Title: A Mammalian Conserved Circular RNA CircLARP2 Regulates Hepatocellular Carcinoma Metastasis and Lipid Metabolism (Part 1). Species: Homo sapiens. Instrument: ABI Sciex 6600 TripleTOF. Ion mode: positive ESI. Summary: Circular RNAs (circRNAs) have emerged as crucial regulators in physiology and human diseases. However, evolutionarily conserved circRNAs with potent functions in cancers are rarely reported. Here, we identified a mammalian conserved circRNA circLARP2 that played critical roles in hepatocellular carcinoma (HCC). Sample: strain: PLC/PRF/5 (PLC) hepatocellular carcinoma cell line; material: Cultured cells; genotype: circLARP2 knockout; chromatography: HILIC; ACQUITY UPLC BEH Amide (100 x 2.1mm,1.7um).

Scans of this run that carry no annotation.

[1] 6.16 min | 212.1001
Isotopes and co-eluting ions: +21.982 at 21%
Major, >25%: [45.0343 95.0606 109.0598 112.1157 152.1234 154.0498 166.0928 167.0740]

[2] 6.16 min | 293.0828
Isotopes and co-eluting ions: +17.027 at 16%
Major, >25%: [293.0807 95.0579 114.0869]

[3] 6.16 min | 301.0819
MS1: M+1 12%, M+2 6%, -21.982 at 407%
Major, >25%: [70.0659 152.0263 256.0626 84.0523 84.0574 124.0766 151.0852 152.0818 153.1077 155.0105 169.1072 172.0455 256.0468]

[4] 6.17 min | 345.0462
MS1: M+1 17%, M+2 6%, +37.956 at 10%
Major, >25%: [84.0535 114.0599 68.0492 70.0624 72.0822 133.0894 143.1132 147.0790 158.0909 174.0085 191.0389 203.0443 213.0954 225.1169 270.0645 327.0211 327.0872]

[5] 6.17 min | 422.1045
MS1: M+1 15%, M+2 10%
Major, >25%: [422.0988]
Minor, <25%: [406.1287 104.1059 222.0177 280.0858 281.0909 281.1050 221.0201 280.1022 321.0665 351.1546 388.1099 404.0894 406.1060]

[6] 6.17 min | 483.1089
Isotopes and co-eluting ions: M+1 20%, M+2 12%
Major, >25%: [296.0689 104.1073 280.0764 280.0928]
Minor, <25%: [221.0097 221.0347 236.9964]

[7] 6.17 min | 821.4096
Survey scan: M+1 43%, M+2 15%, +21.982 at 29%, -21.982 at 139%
Major, >25%: [821.4076]
Minor, <25%: [104.1030 750.3445 818.8562]

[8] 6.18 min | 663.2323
Major, >25%: [280.0949]
Minor, <25%: [221.0137 104.1044 296.0663 221.0346 279.2114 508.0783 508.1004 537.1676]

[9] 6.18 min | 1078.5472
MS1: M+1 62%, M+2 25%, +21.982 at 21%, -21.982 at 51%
Major, >25%: [1078.5323]
Minor, <25%: [821.3747 821.4150 104.1029 280.0832 280.0996 821.4391 1075.2214]

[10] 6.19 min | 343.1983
Major, >25%: [86.0974]
Minor, <25%: [71.0740 56.0531 164.9212]

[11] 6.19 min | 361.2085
Major, >25%: [104.1058]
Minor, <25%: [60.0852 86.0948 166.0637 265.0992 343.0803 124.9955 184.0743 257.0887 265.9969 284.0078 315.1265 315.1490 344.1196]

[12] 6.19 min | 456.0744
Major, >25%: [280.0926 221.0241 104.1101]
Minor, <25%: [86.0935 213.1116 246.1824]

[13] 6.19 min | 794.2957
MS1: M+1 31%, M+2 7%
Major, >25%: [794.2964 537.1969]
Minor, <25%: [280.0926 104.1087 361.2080 272.1281]

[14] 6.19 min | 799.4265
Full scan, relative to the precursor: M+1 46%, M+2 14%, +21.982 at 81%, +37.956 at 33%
Major, >25%: [799.4294 794.3043]
Minor, <25%: [537.1839 623.3576 453.2497 524.3028 710.3587 710.3924 104.1029 280.0832 361.2080 453.2647 524.2642 595.3455 623.4067 796.8965]

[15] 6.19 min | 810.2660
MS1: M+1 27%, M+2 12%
Major, >25%: [553.1787 810.2609 296.0663]
Minor, <25%: [104.1072 236.9984 361.2106 104.0986 280.0973 295.1554 537.2100 551.4317 567.1905 751.1755 799.4175 799.4572 807.7509]

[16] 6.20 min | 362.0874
Major, >25%: [104.1059 221.0160 105.1091]
Minor, <25%: [280.0905 86.0936 198.9701 344.0704 266.9813 284.9917 285.0012 60.0809 166.0675 184.0802 266.0980 266.1049 61.0794 71.0728 74.0581]

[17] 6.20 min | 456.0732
Major, >25%: [280.0905 221.0264 104.1102 221.0348]
Minor, <25%: [86.0988 198.9682 129.1025 213.1077 281.8147]

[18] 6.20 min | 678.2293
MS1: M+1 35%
Major, >25%: [280.1023 537.1942 421.1323 421.1525]
Minor, <25%: [537.2137 456.0667 104.1016 104.1102 361.2110 545.1411 559.1676 164.0257 207.2124 456.0997 500.1030 537.1389 550.9276]

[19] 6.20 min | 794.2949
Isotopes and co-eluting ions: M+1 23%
Major, >25%: [794.2972 537.1975]
Minor, <25%: [280.0929 104.1074 361.2110]

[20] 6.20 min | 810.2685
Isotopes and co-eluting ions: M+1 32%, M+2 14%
Major, >25%: [553.1727 296.0641]
Minor, <25%: [794.2972 537.1910 104.1074 361.2083 537.2040 361.1897 280.1046 361.2244 104.0988 236.9878 272.1261 280.0788 551.4422 807.6998 807.7318]

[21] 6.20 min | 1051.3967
Major, >25%: [1051.4000 794.2972]
Minor, <25%: [537.2007 553.1661 791.8200 1048.1401 361.2083 810.2977 1048.0673]

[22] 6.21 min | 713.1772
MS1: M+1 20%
Major, >25%: [456.0727 280.0929 537.2073 104.1031 280.1140 361.1977]
Minor, <25%: [361.2271 86.0949 221.0222 545.1673 545.1870 567.1543 710.9176]

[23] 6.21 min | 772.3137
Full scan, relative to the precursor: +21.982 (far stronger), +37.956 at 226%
Major, >25%: [515.2178]
Minor, <25%: [258.1243 104.1045 361.2244 772.3169]

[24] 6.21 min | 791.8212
Major, >25%: [515.2210 515.1891 258.1175 280.0999 515.2402 537.1714 537.2040 662.7510 663.2395]

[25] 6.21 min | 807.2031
Major, >25%: [550.1033 280.0858 550.1329 515.2274 537.1747 537.2170]
Minor, <25%: [506.1422 506.1643 545.1378 653.2242 763.2057]

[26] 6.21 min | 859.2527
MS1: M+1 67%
Major, >25%: [280.0999 537.2203 280.0858 602.1749 104.1045 281.0862 602.1232]

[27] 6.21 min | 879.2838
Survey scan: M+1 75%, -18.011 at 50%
Major, >25%: [622.1555 622.1765 104.1117 537.2007 622.2186 794.3131]
Minor, <25%: [296.0641 537.2170 714.1960 794.2537]

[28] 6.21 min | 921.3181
Major, >25%: [921.3141 664.2278 664.1989 664.2568]
Minor, <25%: [794.2893 104.1045 537.1910 794.2537 794.3052 537.2105 664.0613 664.3003 713.1862 407.1035 456.0817 664.1591 713.1562 794.3685]

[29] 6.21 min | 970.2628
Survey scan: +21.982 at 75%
Major, >25%: [713.1712 713.2012 258.1085]
Minor, <25%: [104.1088 794.3250]

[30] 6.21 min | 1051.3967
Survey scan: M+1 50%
Major, >25%: [794.3052]
Minor, <25%: [537.2073 1048.1537]

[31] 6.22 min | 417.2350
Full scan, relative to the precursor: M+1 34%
Major, >25%: [160.1346]
Minor, <25%: [101.0588 104.1030 221.0201 60.0830 86.1001 221.0034 280.0787 280.1069 55.0518 86.0884 104.1188 222.0345 281.0908]

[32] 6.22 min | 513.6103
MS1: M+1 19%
Major, >25%: [256.0985 160.1275 258.0993]

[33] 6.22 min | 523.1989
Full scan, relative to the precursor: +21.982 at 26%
Major, >25%: [310.1228 266.1002 280.0904 523.2033]
Minor, <25%: [86.0923 240.0956 464.1143 104.1030 248.0646 280.0716 369.1891 464.1385 505.1498]

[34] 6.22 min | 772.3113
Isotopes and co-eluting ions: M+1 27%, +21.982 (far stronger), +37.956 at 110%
Major, >25%: [515.2113]
Minor, <25%: [258.1061 104.1102 513.6113 361.2136]

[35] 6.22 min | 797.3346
Major, >25%: [540.2077 539.1891 538.2042 515.2177 539.2283 280.0904 537.2006]
Minor, <25%: [282.1072 104.1045 104.1159 105.1091 258.1039 280.0716 281.0979 539.1500 794.8278 540.1620 274.1139]

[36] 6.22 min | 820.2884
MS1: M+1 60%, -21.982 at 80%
Major, >25%: [802.2574 563.1854 802.3131 545.1737 802.3529]
Minor, <25%: [537.1973 545.2098 563.1653 820.2883 104.1073 280.0975 306.0703 486.1111 538.2205 563.2321 797.2820 797.3177]

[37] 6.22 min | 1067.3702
Major, >25%: [1067.3756 810.2735]
Minor, <25%: [553.1428 553.1692 296.0520 515.2177 1064.0040 810.1975]

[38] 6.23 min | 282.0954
Major, >25%: [223.0281 104.1030 86.0949 87.0965 106.1084 222.0156]
Minor, <25%: [116.0162 70.0247 71.0704 86.1001 105.1062 162.0251 222.0282]

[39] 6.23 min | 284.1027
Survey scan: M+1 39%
Major, >25%: [125.0018 86.0936 101.0418 166.0565 150.9971 207.0303]
Minor, <25%: [71.0704 166.0656 207.0182 266.0842 266.1002 60.0809 98.9859 104.1016 184.0688]

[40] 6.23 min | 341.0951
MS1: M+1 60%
Major, >25%: [100.0204 100.0288 162.0251 70.0635 76.0166 85.0277 127.0383 162.0126 179.0456 207.9959 209.1018]

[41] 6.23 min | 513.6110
Major, >25%: [258.1061 104.1002 160.1293 256.0895 280.0904]

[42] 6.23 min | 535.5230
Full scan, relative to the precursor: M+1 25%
Major, >25%: [104.1045 221.0180 278.0645 280.0904]

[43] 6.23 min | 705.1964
Major, >25%: [537.1973 280.0904 448.0981 104.1088 537.1680 280.1187 361.2162]
Minor, <25%: [258.1061 456.0816]

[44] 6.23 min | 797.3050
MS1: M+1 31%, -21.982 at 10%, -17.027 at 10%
Major, >25%: [797.3018 540.1946 538.1846 539.2055]
Minor, <25%: [540.2338 537.1908 280.0904 282.0930 104.1045 281.1097 363.2060 105.1019 281.0932 282.1048 283.0946 283.1159 361.1869 361.2056]

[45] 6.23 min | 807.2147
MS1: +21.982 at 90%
Major, >25%: [807.2164 550.1130 537.2039 280.0904 280.1046 550.1360 797.3098 506.1325 537.1843 545.1606 763.2094]
Minor, <25%: [104.1002 258.0993 280.0622 537.2299 550.1624 550.2481 797.2581]

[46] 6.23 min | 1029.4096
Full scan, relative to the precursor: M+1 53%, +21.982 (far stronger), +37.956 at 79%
Major, >25%: [515.2272 772.3323]
Minor, <25%: [772.1721 772.4025 1026.2588]

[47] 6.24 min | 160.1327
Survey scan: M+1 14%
Major, >25%: [55.0561 60.0831 83.0505 101.0617]
Minor, <25%: [59.0506 43.0204 58.0667 59.9035 100.0851 160.1366 41.0409 44.0496 45.0334 45.0607 53.0406 57.9030 59.0722 59.9079]

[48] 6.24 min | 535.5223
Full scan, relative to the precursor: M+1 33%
Major, >25%: [104.1060 280.0955]

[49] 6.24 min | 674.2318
Major, >25%: [296.0596 537.1915 280.0931 538.1885 104.1074 297.0784 537.2305 538.2081 553.1632 554.1684 554.2081]
Minor, <25%: [86.1041 160.1366 221.0266 236.9923 258.1222 281.1006 417.2113]

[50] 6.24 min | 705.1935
Major, >25%: [705.1935 448.0987 280.0884 537.2175 104.1060 448.1165 537.1849]
Minor, <25%: [221.0287 361.2140 448.0779 545.1809 104.1146 361.1846 362.1948 448.1374 478.0375 537.1556 538.2211]

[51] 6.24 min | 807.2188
Major, >25%: [280.0931 537.1784 537.2142 550.1169 104.1031 280.0837 506.1173 763.2181 763.2297 221.0141 258.1064 515.1864 545.1349 545.1907 634.2046 789.1775]

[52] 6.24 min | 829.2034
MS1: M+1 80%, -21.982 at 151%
Major, >25%: [572.0983 280.0955 104.1074 280.1119 537.2175]
Minor, <25%: [537.1817 572.1252]

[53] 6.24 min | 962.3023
Major, >25%: [962.2982 705.1823]
Minor, <25%: [705.1674 705.2644 361.2113 537.1686 794.2623 794.3058 797.2908]

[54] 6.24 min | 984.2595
Major, >25%: [984.2526 727.1774 727.1547]
Minor, <25%: [727.2077 727.2722 794.3019 981.2306]

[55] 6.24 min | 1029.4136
Major, >25%: [515.2183 772.3293]
Minor, <25%: [258.0974 772.2160 772.2433 794.2385 984.2438]

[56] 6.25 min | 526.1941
Major, >25%: [258.1087 104.1117]
Minor, <25%: [280.0814 272.1194 280.1025 515.2214 86.0963 221.0204 361.1927 515.1896 515.2438]

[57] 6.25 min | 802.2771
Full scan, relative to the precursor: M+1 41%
Major, >25%: [280.0931 802.2703 545.1809]
Minor, <25%: [104.1103 794.3336 537.2110 553.1863 794.2544 794.3098 221.0224 296.0717 369.1977 486.0963 537.1654 545.2072 795.3042 296.0499 361.1980]

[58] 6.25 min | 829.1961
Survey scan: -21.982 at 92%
Major, >25%: [537.1621 280.0931 572.0882 280.0696 296.0547 361.2140 537.1784 538.1755 802.2862]

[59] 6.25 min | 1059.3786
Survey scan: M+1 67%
Major, >25%: [802.2544 1059.3853 802.2783 794.3098 794.3415 795.3319 1051.4055 1051.4556]
Minor, <25%: [794.2583 802.3181 810.2424 810.2905 811.3068 829.1998 1051.3372]

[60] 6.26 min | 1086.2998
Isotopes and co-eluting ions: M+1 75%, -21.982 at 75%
Major, >25%: [829.2079 829.2484]
Minor, <25%: [280.0814 537.1719 829.5195]

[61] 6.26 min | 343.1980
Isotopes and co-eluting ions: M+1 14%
Major, >25%: [86.0975]
Minor, <25%: [71.0705 56.0479]

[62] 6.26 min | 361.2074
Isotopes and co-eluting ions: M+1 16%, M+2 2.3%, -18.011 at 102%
Major, >25%: [104.1059]
Minor, <25%: [60.0798]

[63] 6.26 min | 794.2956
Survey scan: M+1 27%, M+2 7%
Major, >25%: [794.2974 537.1943]
Minor, <25%: [280.0906 104.1074 361.2165]

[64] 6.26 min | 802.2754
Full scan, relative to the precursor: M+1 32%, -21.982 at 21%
Major, >25%: [794.3014 802.2857 537.1976 545.1871 545.1576]
Minor, <25%: [280.0930 553.1728 86.0988 104.1031 486.1021 697.3747 794.2380 221.0139 280.1118 296.0763 361.2165 369.2029 545.1313]

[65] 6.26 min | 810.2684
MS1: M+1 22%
Major, >25%: [553.1662 296.0691 810.2659]
Minor, <25%: [361.2058 104.1074 236.9987 551.4192 551.4753 807.7200]

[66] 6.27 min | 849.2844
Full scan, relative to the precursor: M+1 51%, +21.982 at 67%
Major, >25%: [849.2969 553.1728 592.1926]
Minor, <25%: [280.0812 537.1813 104.1045 537.1683 592.2097 280.0883 296.0546 515.2020 545.1346 545.2003 688.2057 810.2540 831.2805]

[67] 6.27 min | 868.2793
Major, >25%: [868.2849]
Minor, <25%: [611.1567 611.1254 611.2054 280.0906 537.1911 611.0977 280.0718 296.0497 545.1576 601.0618 611.0664 794.2697 794.3251]

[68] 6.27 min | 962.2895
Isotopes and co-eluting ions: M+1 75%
Major, >25%: [705.2117 705.1893 705.2565 537.1976 794.2974]
Minor, <25%: [537.1716 537.2106 808.2831 953.5383]

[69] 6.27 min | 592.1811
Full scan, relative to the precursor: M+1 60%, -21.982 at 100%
Major, >25%: [280.0930]
Minor, <25%: [296.0667 221.0202 258.1153 463.1312 592.1789 104.1031 296.0546 288.0626]

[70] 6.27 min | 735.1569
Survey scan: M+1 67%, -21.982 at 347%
Major, >25%: [280.0906 478.1201 104.1045 207.2043 632.0367]

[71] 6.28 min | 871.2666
Major, >25%: [871.2729]
Minor, <25%: [614.1549 537.1748 537.2106 614.1898 104.1074 280.0930 614.1306 794.2856 280.0765 538.1947 614.2072]

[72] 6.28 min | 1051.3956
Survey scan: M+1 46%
Major, >25%: [1051.4048 794.2935]
Minor, <25%: [537.1879 280.0883 537.2106 1048.1312 794.4044 104.1074 791.7490 791.7885 791.8518 795.2918 871.2397 1048.0585 1048.0948]

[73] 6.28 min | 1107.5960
Major, >25%: [1051.4048 794.2816 1051.3729 794.3212 795.3156 850.2964]

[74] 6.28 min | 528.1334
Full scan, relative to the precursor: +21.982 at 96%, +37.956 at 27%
Major, >25%: [280.0979]
Minor, <25%: [104.1046 221.0204 221.0309 221.0037 86.0911 271.1675]
